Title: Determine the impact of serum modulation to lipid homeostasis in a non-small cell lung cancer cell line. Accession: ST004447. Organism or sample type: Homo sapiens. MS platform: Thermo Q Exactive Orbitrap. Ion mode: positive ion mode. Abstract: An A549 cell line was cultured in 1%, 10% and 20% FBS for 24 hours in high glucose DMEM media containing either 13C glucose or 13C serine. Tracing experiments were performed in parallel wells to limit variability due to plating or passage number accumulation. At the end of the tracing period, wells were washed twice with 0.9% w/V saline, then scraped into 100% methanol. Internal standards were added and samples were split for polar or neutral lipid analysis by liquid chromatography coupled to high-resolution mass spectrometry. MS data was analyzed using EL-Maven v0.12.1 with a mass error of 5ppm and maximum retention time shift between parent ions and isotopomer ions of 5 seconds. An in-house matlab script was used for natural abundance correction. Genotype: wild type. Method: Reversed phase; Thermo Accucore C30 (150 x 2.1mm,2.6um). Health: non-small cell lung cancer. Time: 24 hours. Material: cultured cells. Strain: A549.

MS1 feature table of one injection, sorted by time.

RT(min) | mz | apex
19.18 | 671.593 | 1.4e5
19.18 | 717.603 | 1.2e5
19.19 | 1368.382 | 9.8e5
19.19 | 707.571 | 5.0e5
19.19 | 618.506 | 3.2e5
19.19 | 853.681 | 1.7e5
19.19 | 621.577 | 1.6e5
19.20 | 895.679 | 5.5e5
19.20 | 730.576 | 2.2e5
19.20 | 668.522 | 1.4e5
19.20 | 456.441 | 1.3e5
19.20 | 669.585 | 1.2e5
19.22 | 704.560 | 3.6e5
19.22 | 689.581 | 3.3e5
19.22 | 818.224 | 2.2e5
19.22 | 1132.293 | 2.2e5
19.22 | 860.614 | 1.9e5
19.22 | 819.225 | 1.9e5
19.22 | 709.515 | 1.6e5
19.22 | 468.389 | 1.2e5
19.22 | 619.509 | 1.2e5
19.23 | 890.663 | 4.5e5
19.23 | 1130.293 | 2.2e5
19.23 | 893.673 | 5.5e5
19.23 | 612.163 | 1.2e5
19.23 | 810.635 | 1.1e5
19.24 | 799.595 | 9.9e5
19.24 | 1131.294 | 2.8e5
19.24 | 360.323 | 1.4e5
19.25 | 818.605 | 4.9e5
19.25 | 733.576 | 2.0e5
19.25 | 898.690 | 1.7e5
19.25 | 580.594 | 1.2e5
19.26 | 621.592 | 9.5e5
19.26 | 792.552 | 5.2e5
19.26 | 802.642 | 3.5e5
19.26 | 782.607 | 2.0e5
19.26 | 809.626 | 1.6e5
19.26 | 369.351 | 1.3e5
19.26 | 818.567 | 1.3e5
19.27 | 807.658 | 3.8e5
19.27 | 807.635 | 3.8e5
19.27 | 598.603 | 2.7e5
19.27 | 417.729 | 1.7e5
19.27 | 888.444 | 1.3e5
19.28 | 759.591 | 1.1e6
19.28 | 629.550 | 2.9e5
19.28 | 805.652 | 2.9e5
19.28 | 862.631 | 2.5e5
19.28 | 852.647 | 2.4e5
19.28 | 776.558 | 1.5e5
19.28 | 848.651 | 1.4e5
19.28 | 249.133 | 1.2e5
19.29 | 758.588 | 1.2e6
19.29 | 566.551 | 3.4e5
19.29 | 551.550 | 2.7e5
19.29 | 846.636 | 2.2e5
19.29 | 600.518 | 2.1e5
19.29 | 548.540 | 2.0e5
19.29 | 616.565 | 1.7e5
19.29 | 679.431 | 1.2e5
19.30 | 787.685 | 7.5e5
19.31 | 787.593 | 6.8e5
19.31 | 840.624 | 2.3e5
19.31 | 808.638 | 2.3e5
19.31 | 609.592 | 1.8e5
19.31 | 854.653 | 1.4e5
19.31 | 833.694 | 1.3e5
19.31 | 743.570 | 1.2e5
19.32 | 784.584 | 6.9e5
19.32 | 813.698 | 2.2e5
19.32 | 857.663 | 2.2e5
19.32 | 812.696 | 1.7e5
19.32 | 741.562 | 1.4e5
19.33 | 823.661 | 1.0e6
19.33 | 821.633 | 6.7e5
19.33 | 825.646 | 5.8e5
19.33 | 828.678 | 3.9e5
19.33 | 830.584 | 2.7e5
19.33 | 827.574 | 2.4e5
19.33 | 855.656 | 2.1e5
19.33 | 730.531 | 1.9e5
19.33 | 338.144 | 1.4e5
19.33 | 241.101 | 1.2e5
19.34 | 818.626 | 5.6e5
19.34 | 801.110 | 2.0e5
19.34 | 468.389 | 1.1e5
19.35 | 809.685 | 9.3e5
19.35 | 839.621 | 7.1e5
19.35 | 820.629 | 4.4e5
19.35 | 762.412 | 2.7e5
19.35 | 881.594 | 1.7e5
19.35 | 832.689 | 1.2e5
19.36 | 825.667 | 9.3e5
19.36 | 734.607 | 6.3e5
19.36 | 826.570 | 5.5e5
19.36 | 824.643 | 5.5e5
19.36 | 829.581 | 4.6e5
19.36 | 639.566 | 2.9e5
19.36 | 812.101 | 1.7e5
19.37 | 720.554 | 1.1e6
19.37 | 864.647 | 7.9e5
19.37 | 827.675 | 6.9e5
19.37 | 731.590 | 2.2e5
19.37 | 878.584 | 2.0e5
19.37 | 1070.325 | 1.4e5
19.38 | 816.683 | 9.8e5
19.38 | 829.681 | 4.3e5
19.38 | 723.564 | 4.0e5
19.38 | 784.621 | 3.1e5
19.38 | 727.577 | 2.0e5
19.38 | 729.583 | 2.0e5
19.38 | 848.629 | 1.7e5
19.38 | 888.443 | 1.6e5
19.38 | 836.659 | 1.5e5
19.38 | 631.566 | 1.4e5
19.38 | 319.284 | 1.2e5
19.38 | 556.441 | 1.1e5
19.39 | 818.603 | 2.1e5
19.39 | 684.577 | 1.4e5
19.39 | 600.468 | 1.2e5
19.40 | 762.647 | 2.6e5
19.40 | 614.580 | 2.3e5
19.40 | 615.583 | 1.8e5
19.40 | 777.233 | 1.3e5
19.40 | 809.605 | 1.2e5
19.40 | 825.713 | 1.2e5
19.41 | 817.685 | 9.3e5
19.41 | 833.649 | 7.0e5
19.41 | 826.671 | 5.4e5
19.41 | 821.699 | 3.7e5
19.41 | 790.534 | 3.3e5
19.41 | 807.598 | 2.1e5
19.41 | 837.664 | 1.9e5
19.41 | 371.326 | 1.4e5
19.41 | 470.259 | 1.3e5
19.41 | 972.248 | 1.2e5
19.42 | 774.601 | 7.0e5
19.42 | 616.587 | 2.4e5
19.42 | 691.588 | 1.7e5
19.42 | 380.241 | 1.2e5
19.42 | 538.538 | 1.1e5
19.42 | 333.300 | 1.1e5
19.43 | 763.627 | 6.5e5
19.43 | 610.566 | 5.5e5
19.43 | 781.584 | 4.3e5
19.43 | 804.589 | 3.0e5
19.43 | 689.581 | 2.5e5
19.43 | 612.573 | 2.5e5
19.43 | 777.582 | 2.3e5
19.43 | 715.596 | 2.0e5
19.43 | 784.526 | 1.8e5
19.43 | 775.575 | 1.8e5
19.43 | 618.594 | 1.6e5
19.43 | 860.272 | 1.5e5
19.43 | 835.657 | 2.9e5
19.43 | 717.604 | 1.5e5
19.43 | 776.578 | 1.4e5
19.43 | 443.341 | 1.2e5
19.44 | 778.575 | 6.9e5
19.44 | 777.612 | 5.1e5
19.44 | 503.107 | 1.3e5
19.44 | 815.213 | 1.2e5
19.45 | 717.562 | 6.6e5
19.45 | 822.600 | 5.8e5
19.45 | 719.568 | 4.0e5
19.45 | 722.597 | 1.7e5
19.45 | 861.271 | 1.3e5
19.46 | 759.592 | 5.6e5
19.46 | 776.559 | 3.2e5
19.46 | 827.617 | 1.6e5
19.47 | 793.543 | 2.0e5
19.47 | 698.359 | 1.5e5
19.47 | 844.223 | 1.4e5
19.47 | 372.319 | 1.1e5
19.48 | 738.541 | 1.6e5
19.48 | 960.287 | 1.5e5
19.48 | 357.066 | 1.1e5
19.49 | 842.654 | 5.4e5
19.49 | 839.635 | 5.0e5
19.49 | 630.332 | 1.4e5
19.49 | 808.620 | 1.3e5
19.50 | 843.657 | 1.0e6
19.50 | 841.650 | 6.3e5
19.50 | 799.596 | 3.2e5
19.50 | 977.315 | 3.1e5
19.50 | 1188.372 | 2.1e5
19.50 | 775.630 | 1.8e5
19.51 | 796.585 | 1.0e6
19.52 | 837.684 | 2.7e5
19.52 | 818.569 | 1.1e5
19.53 | 767.580 | 1.9e5
19.53 | 778.620 | 1.3e5
19.53 | 572.523 | 1.2e5
19.54 | 846.668 | 3.6e5
19.54 | 848.674 | 2.0e5
19.54 | 598.540 | 1.4e5
19.54 | 719.580 | 1.3e5
19.54 | 738.621 | 1.2e5
19.54 | 739.624 | 1.1e5
19.55 | 776.619 | 3.6e5
19.55 | 601.551 | 2.7e5
19.56 | 738.735 | 1.3e5
19.56 | 786.639 | 1.2e5
19.56 | 606.506 | 1.2e5
19.57 | 845.664 | 7.4e5
19.57 | 316.289 | 7.4e5
19.57 | 624.502 | 5.3e5
19.57 | 602.567 | 2.4e5
19.57 | 737.616 | 2.2e5
19.57 | 1204.311 | 1.9e5
19.58 | 332.321 | 8.7e5
19.58 | 631.603 | 5.0e5
19.58 | 627.566 | 1.7e5
19.58 | 850.682 | 1.3e5
19.58 | 1194.065 | 1.2e5
19.58 | 607.521 | 1.1e5
19.59 | 781.636 | 2.8e5
19.59 | 586.545 | 1.4e5
19.60 | 772.275 | 4.5e5
19.60 | 290.160 | 1.1e5
19.61 | 773.276 | 3.8e5
19.61 | 847.671 | 3.5e5
19.61 | 849.679 | 1.7e5
19.61 | 851.685 | 1.6e5
19.62 | 719.545 | 1.2e5
19.62 | 892.244 | 1.2e5
19.62 | 715.592 | 1.1e5
19.64 | 420.223 | 1.1e5
19.67 | 780.592 | 8.5e5
19.67 | 783.603 | 7.3e5
19.67 | 871.681 | 3.5e5
19.67 | 870.677 | 2.6e5
19.67 | 802.573 | 1.1e5
19.68 | 758.590 | 2.1e5
19.68 | 310.311 | 1.2e5
19.68 | 777.563 | 1.1e5
19.69 | 610.625 | 4.4e5
19.69 | 759.593 | 2.0e5
19.69 | 500.468 | 1.1e5
19.70 | 587.549 | 5.7e5
19.70 | 761.654 | 4.9e5
19.70 | 665.583 | 1.4e5
19.72 | 829.681 | 9.6e5
19.72 | 691.599 | 1.3e5
19.72 | 851.662 | 1.1e5
19.72 | 734.740 | 1.1e5
19.73 | 804.591 | 1.3e5
19.74 | 846.638 | 3.6e5
19.74 | 809.655 | 1.5e5
19.76 | 618.546 | 1.3e5
19.76 | 361.274 | 1.1e5
19.77 | 694.708 | 2.3e5
19.77 | 550.539 | 1.3e5
19.77 | 475.462 | 1.1e5
19.78 | 798.602 | 4.6e5
19.78 | 831.659 | 3.0e5
19.78 | 777.618 | 1.4e5
19.78 | 298.082 | 1.1e5
19.79 | 480.514 | 4.4e5
19.80 | 506.530 | 5.4e5
19.80 | 801.613 | 1.4e5
19.80 | 778.622 | 1.1e5
19.81 | 828.648 | 4.3e5
19.81 | 756.591 | 2.9e5
19.81 | 704.559 | 1.9e5
19.81 | 715.595 | 1.6e5
19.82 | 805.643 | 9.6e5
19.82 | 549.536 | 3.6e5
19.82 | 707.569 | 2.4e5
19.82 | 833.665 | 2.0e5
19.82 | 934.291 | 1.6e5
19.82 | 1262.391 | 1.5e5
19.82 | 713.590 | 1.1e5
19.82 | 810.659 | 1.1e5
19.82 | 343.106 | 1.1e5
19.83 | 774.657 | 3.2e5
19.83 | 766.609 | 1.8e5
19.83 | 825.654 | 1.4e5
19.83 | 685.436 | 1.2e5
19.84 | 755.567 | 3.7e5
19.84 | 664.697 | 3.4e5
19.84 | 774.539 | 3.1e5
19.84 | 741.612 | 1.9e5
19.84 | 834.704 | 1.3e5
19.84 | 359.028 | 1.1e5
19.85 | 832.698 | 3.5e5
19.85 | 826.677 | 1.9e5
19.85 | 743.621 | 1.8e5
19.85 | 806.607 | 1.7e5
19.86 | 773.652 | 6.7e5
19.86 | 742.619 | 2.1e5
19.86 | 737.599 | 2.1e5
19.86 | 771.631 | 1.5e5
19.86 | 647.670 | 1.4e5
19.87 | 794.605 | 4.2e5
19.87 | 1279.331 | 1.7e5
19.89 | 683.635 | 5.7e5
19.89 | 676.533 | 4.9e5
19.90 | 368.321 | 3.6e5
19.90 | 332.321 | 3.6e5
19.90 | 620.567 | 3.2e5
19.90 | 348.201 | 3.1e5
19.90 | 643.599 | 1.6e5
19.90 | 1278.330 | 1.2e5
19.91 | 601.592 | 7.9e5
19.91 | 593.564 | 6.1e5
19.91 | 603.598 | 5.4e5
19.91 | 313.274 | 5.4e5
19.91 | 605.605 | 5.2e5
19.91 | 322.304 | 4.4e5
19.91 | 594.567 | 3.9e5
19.91 | 604.540 | 3.7e5
19.91 | 602.533 | 3.7e5
19.91 | 588.557 | 3.6e5
19.91 | 326.317 | 3.0e5
19.91 | 603.536 | 2.8e5
19.91 | 654.597 | 2.8e5
19.91 | 608.553 | 2.6e5
19.91 | 609.619 | 2.5e5
19.91 | 636.496 | 2.2e5
19.91 | 698.593 | 2.2e5
19.91 | 610.560 | 1.7e5
19.91 | 566.555 | 1.5e5
19.91 | 611.625 | 1.4e5
19.91 | 596.513 | 1.4e5
19.91 | 558.527 | 1.3e5
19.91 | 321.300 | 1.2e5
19.92 | 599.585 | 1.1e6
19.92 | 586.540 | 9.4e5
19.92 | 595.571 | 9.4e5
19.92 | 627.607 | 8.7e5
19.92 | 626.542 | 5.8e5
19.92 | 551.504 | 5.0e5
19.92 | 594.507 | 4.5e5
19.92 | 607.612 | 4.2e5
19.92 | 324.311 | 4.1e5
19.92 | 591.497 | 3.8e5
19.92 | 577.519 | 3.4e5
19.92 | 600.527 | 3.2e5
19.92 | 625.539 | 2.8e5
19.92 | 562.542 | 2.7e5
19.92 | 554.515 | 2.6e5
19.92 | 598.520 | 2.4e5
19.92 | 584.543 | 2.1e5
19.92 | 560.535 | 1.9e5
19.92 | 564.549 | 1.8e5
19.92 | 350.326 | 1.5e5
19.92 | 585.547 | 1.4e5
19.92 | 645.594 | 1.2e5
19.92 | 328.324 | 1.2e5
19.92 | 783.601 | 1.2e5
19.93 | 580.529 | 7.7e5
19.93 | 617.512 | 6.5e5
19.93 | 756.634 | 6.2e5
19.93 | 606.546 | 6.1e5
19.93 | 339.289 | 5.5e5
19.93 | 624.536 | 4.1e5
19.93 | 632.562 | 2.8e5
19.93 | 320.297 | 2.4e5
19.93 | 631.620 | 1.6e5
19.93 | 583.539 | 1.3e5
19.93 | 634.569 | 1.2e5
19.93 | 642.517 | 1.2e5
19.93 | 647.601 | 1.2e5
19.94 | 646.538 | 8.9e5
19.94 | 628.549 | 7.0e5
19.94 | 643.528 | 2.3e5
19.94 | 669.614 | 1.5e5
19.95 | 806.681 | 3.9e5
19.95 | 802.574 | 1.7e5
19.95 | 719.619 | 1.2e5
19.95 | 662.511 | 1.1e5
19.95 | 717.613 | 1.1e5
19.96 | 667.527 | 1.8e5
19.96 | 644.591 | 1.5e5
19.97 | 662.572 | 5.5e5
19.97 | 665.582 | 4.1e5
19.97 | 808.688 | 2.1e5
19.97 | 795.609 | 2.1e5
19.97 | 670.538 | 1.6e5
19.97 | 344.315 | 1.4e5
19.97 | 341.305 | 1.2e5
19.98 | 314.268 | 1.2e5
19.99 | 801.684 | 7.1e5
19.99 | 732.590 | 1.9e5
19.99 | 807.683 | 1.7e5
19.99 | 591.620 | 1.4e5
19.99 | 736.605 | 1.1e5
20.00 | 848.652 | 1.2e6
20.00 | 829.678 | 1.0e6
20.00 | 798.637 | 7.2e5
20.00 | 822.637 | 6.4e5
20.00 | 833.695 | 1.7e5
20.00 | 648.617 | 1.7e5
20.00 | 849.292 | 1.1e5
20.01 | 626.635 | 4.4e5
20.01 | 608.624 | 1.9e5
20.02 | 759.658 | 5.9e5
20.02 | 846.291 | 3.3e5
